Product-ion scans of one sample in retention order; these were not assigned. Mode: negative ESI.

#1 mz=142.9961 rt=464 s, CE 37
75.009,100;110.055,5;116.025,8

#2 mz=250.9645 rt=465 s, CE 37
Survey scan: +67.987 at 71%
112.986,100;114.990,82;166.185,7;170.041,8

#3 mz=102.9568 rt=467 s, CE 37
58.152,4;59.014,100;59.519,4;73.349,5;74.962,9;77.180,5

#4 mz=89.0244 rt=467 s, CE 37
54.913,9;72.953,12;89.024,100

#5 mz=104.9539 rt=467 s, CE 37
64.399,29;71.172,58;71.176,100;74.425,28;77.683,28

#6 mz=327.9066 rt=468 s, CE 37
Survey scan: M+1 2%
126.905,100

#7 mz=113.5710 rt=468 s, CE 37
52.377,88;80.296,100

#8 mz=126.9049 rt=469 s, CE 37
126.905,100

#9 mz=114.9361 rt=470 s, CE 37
63.938,3;73.041,5;114.936,100

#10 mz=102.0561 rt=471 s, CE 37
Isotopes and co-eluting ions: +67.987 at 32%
52.808,94;102.056,100

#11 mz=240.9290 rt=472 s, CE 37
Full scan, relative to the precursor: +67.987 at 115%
61.988,6;62.393,5;68.685,5;71.268,32;104.954,100;108.102,6;213.740,6

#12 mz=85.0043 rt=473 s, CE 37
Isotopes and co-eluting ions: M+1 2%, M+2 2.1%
57.993,7;85.004,100

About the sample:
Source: Mus musculus
MS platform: Thermo Q Exactive Plus Orbitrap
This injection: time: 60 min after glutamine; genotype: GLS2 knockout; material: primary hepatocytes; treatment: 5 mM glutamine resupply after glutamine-free medium; chromatography: Other; HILICpak VT50 2D column (150 mm x 2.0 mm, 5 µm particle size, Shodex, Japan)
Data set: GLS2KO vs WT mouse hepatocytes
